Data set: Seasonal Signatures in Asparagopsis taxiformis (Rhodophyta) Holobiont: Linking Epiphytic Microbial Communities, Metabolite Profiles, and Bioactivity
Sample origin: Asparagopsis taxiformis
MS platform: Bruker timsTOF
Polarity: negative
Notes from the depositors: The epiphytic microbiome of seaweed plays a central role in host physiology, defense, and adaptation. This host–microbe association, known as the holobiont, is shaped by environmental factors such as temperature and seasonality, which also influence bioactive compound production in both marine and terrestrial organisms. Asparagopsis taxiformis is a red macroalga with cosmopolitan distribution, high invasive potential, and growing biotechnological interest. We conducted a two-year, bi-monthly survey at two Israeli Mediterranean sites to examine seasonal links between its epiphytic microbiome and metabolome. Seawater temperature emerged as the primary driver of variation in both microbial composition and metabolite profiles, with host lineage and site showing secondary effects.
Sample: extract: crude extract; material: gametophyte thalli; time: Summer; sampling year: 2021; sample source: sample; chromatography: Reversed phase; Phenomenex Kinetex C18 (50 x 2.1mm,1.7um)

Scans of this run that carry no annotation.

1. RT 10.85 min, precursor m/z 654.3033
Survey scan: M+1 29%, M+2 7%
[
112.9857/131
118.9931/633
162.9825/999
280.9807/70
312.2904/368
313.2929/90
352.2875/79
484.3064/65
]

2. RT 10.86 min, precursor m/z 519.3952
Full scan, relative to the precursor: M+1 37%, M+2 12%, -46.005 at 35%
[
219.0856/63
281.2542/52
473.3866/999
474.3887/481
475.3935/55
]

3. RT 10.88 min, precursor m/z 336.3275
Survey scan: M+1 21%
[
241.2196/80
242.2169/63
334.5724/53
336.3294/999
]

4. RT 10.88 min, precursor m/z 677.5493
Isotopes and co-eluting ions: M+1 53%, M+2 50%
[
512.8411/999
]

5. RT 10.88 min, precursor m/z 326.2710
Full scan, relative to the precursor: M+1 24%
[
326.1829/999
]

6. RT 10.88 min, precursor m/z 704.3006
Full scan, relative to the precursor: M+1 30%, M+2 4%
[
367.3580/181
642.5767/999
643.5779/457
]

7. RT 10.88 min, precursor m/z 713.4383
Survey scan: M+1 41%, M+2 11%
[
126.9026/152
367.3571/148
711.5432/160
713.4405/999
]

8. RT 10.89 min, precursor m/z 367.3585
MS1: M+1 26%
[
366.1634/39
366.2892/86
367.2879/50
367.3582/999
]

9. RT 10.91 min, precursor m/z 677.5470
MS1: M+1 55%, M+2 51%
[
185.1156/811
312.2908/999
]

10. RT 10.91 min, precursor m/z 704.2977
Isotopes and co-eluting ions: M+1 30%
[
256.2659/237
367.3531/309
641.5683/324
642.5757/999
643.5791/896
645.6006/309
]

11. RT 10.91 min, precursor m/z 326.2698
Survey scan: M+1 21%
[
183.0107/999
]

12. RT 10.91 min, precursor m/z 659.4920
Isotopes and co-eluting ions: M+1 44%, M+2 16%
[
269.2491/278
270.2541/125
453.3225/111
492.2288/106
593.3209/122
611.3318/244
657.3987/143
659.4937/999
]

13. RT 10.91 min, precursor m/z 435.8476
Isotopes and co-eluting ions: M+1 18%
[
116.9285/999
]

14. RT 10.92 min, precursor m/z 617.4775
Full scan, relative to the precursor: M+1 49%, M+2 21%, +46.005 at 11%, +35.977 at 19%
[
172.1303/81
363.1868/999
364.1917/223
365.1826/107
531.3729/857
532.3727/206
601.4499/872
602.4489/419
603.4435/81
]

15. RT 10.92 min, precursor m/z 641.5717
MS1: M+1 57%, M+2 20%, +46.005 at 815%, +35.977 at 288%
[
161.1002/830
641.5731/999
]

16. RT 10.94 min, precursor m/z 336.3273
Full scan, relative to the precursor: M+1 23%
[
241.2166/97
336.3274/999
]

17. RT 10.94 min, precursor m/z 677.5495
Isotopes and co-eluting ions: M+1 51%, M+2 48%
[
677.4510/999
]

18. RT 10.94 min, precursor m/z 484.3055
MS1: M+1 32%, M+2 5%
[
303.0219/999
437.4330/872
]

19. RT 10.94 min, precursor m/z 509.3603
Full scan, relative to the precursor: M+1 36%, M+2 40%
[
509.2618/999
]

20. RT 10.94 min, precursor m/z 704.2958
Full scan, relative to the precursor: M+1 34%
[
294.1771/110
312.2922/158
642.5746/999
643.5782/306
]

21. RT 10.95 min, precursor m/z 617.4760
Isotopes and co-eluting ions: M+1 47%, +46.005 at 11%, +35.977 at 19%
[
254.1017/87
281.2402/103
363.1850/917
364.1842/192
531.3722/999
532.3719/426
533.3657/105
555.2170/115
601.4495/783
602.4540/435
617.4834/509
]

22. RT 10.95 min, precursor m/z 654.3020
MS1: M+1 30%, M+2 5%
[
105.0155/24
115.0185/61
118.9925/44
145.0284/161
145.0485/28
162.9821/33
171.0073/76
189.0180/297
212.9761/39
280.9851/27
312.2913/999
313.2919/200
341.0040/24
356.3115/22
484.2740/33
484.3047/451
485.3060/114
]

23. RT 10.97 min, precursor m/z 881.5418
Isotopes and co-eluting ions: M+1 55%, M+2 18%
[
253.0948/28
301.2179/999
302.2212/203
537.3093/83
538.3072/42
821.5199/21
]

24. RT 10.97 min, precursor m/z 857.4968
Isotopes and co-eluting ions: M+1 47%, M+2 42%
[
255.2313/189
491.3250/196
857.4931/999
]

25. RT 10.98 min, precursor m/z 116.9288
[
100.9262/366
116.9286/999
]

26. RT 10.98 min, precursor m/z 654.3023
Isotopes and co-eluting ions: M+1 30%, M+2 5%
[
112.9854/34
115.0178/24
145.0277/141
162.9822/93
171.0063/96
189.0192/264
280.9878/32
312.2907/999
313.2965/134
484.3058/444
485.3087/110
507.2368/27
610.5052/34
640.2203/39
]

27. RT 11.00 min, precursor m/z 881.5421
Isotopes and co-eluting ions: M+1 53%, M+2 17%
[
253.0949/35
283.2081/24
301.2173/999
302.2211/193
537.3067/110
538.3107/44
821.5196/29
]

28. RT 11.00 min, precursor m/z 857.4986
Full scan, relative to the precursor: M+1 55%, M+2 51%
[
126.9052/123
134.8934/165
185.1089/99
255.2319/99
255.2372/123
317.2143/128
491.3265/112
779.5263/102
857.4976/999
]

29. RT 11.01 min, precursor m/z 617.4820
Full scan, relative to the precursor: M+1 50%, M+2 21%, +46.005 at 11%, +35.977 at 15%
[
363.1848/999
364.1870/240
531.3705/951
532.3773/337
533.3629/97
601.4503/812
602.4563/530
617.4769/360
]

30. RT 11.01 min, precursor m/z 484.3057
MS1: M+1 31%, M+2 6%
[
312.2891/999
]

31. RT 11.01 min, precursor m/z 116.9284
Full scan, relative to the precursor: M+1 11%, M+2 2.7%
[
100.9251/462
116.9285/999
]

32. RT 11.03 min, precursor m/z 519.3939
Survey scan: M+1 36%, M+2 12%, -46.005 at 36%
[
126.9057/41
219.0893/89
238.1013/40
473.3841/999
474.3882/421
474.4353/37
475.3896/85
]

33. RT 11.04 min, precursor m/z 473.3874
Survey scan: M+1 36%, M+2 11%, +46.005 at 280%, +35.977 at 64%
[
219.0867/146
473.3860/999
]

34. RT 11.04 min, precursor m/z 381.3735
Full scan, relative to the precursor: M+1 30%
[
126.9045/681
381.3749/999
]

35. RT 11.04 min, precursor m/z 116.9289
[
100.9259/255
116.9286/999
]

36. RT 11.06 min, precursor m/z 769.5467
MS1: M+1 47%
[
126.9046/177
127.0033/24
146.0391/18
249.1865/77
251.2021/64
253.0916/23
255.2336/29
281.2502/17
301.2206/29
303.2361/29
769.5458/999
]

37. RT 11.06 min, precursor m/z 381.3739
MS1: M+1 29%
[
111.0090/88
126.9048/353
381.3734/999
]

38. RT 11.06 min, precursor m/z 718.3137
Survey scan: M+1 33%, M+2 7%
[
260.9516/171
312.2899/999
313.2950/300
670.6081/221
]

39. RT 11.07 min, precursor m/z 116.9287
[
100.9259/476
116.9286/999
]

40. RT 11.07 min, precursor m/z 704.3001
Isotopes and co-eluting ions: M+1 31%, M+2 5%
[
126.9029/170
320.9967/165
641.5756/272
642.5751/999
643.5775/504
644.5856/214
]

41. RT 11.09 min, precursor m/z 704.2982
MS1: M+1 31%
[
225.1880/254
312.2856/270
642.5768/999
643.5812/735
644.5792/211
658.5602/216
]

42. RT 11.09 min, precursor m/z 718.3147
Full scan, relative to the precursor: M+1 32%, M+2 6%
[
116.9292/81
183.0296/83
312.2931/999
313.2941/239
]

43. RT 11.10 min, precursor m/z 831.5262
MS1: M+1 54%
[
126.9081/94
133.9309/64
249.1868/987
250.1799/54
250.1885/90
251.2015/277
275.1966/49
301.2204/393
302.2220/143
303.2333/999
304.2364/306
305.2425/72
441.7798/59
485.2737/84
486.2793/51
507.0206/74
537.3047/155
539.3165/99
539.3251/115
540.3276/67
771.5015/183
772.4866/59
772.5173/52
773.5186/59
785.6693/470
786.6701/283
787.6715/140
829.5229/70
]

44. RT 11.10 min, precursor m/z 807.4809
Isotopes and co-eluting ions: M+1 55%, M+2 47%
[
126.9050/527
161.1013/333
303.2350/318
329.2883/565
669.4135/333
769.5154/349
769.5472/999
770.5169/387
770.5482/999
807.4801/945
]

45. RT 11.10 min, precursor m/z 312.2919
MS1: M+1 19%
[
221.0679/484
312.2920/999
]

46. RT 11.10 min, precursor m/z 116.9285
[
100.9256/376
116.9288/999
]

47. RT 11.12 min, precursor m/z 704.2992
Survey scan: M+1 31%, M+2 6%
[
312.2914/554
641.5692/568
642.5795/999
643.5735/931
644.5758/506
]

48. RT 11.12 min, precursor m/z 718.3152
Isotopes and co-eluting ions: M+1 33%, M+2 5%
[
255.2365/74
282.9818/61
312.2904/999
313.2940/353
517.3042/58
534.2778/81
578.8069/56
]

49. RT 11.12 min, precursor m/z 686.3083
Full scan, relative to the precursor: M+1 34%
[
152.0744/108
312.2908/105
641.5709/999
642.5771/504
]

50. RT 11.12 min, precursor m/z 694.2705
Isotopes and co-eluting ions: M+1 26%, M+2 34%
[
676.4688/999
]

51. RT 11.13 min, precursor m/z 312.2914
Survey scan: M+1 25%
[
311.1683/999
312.2877/982
]
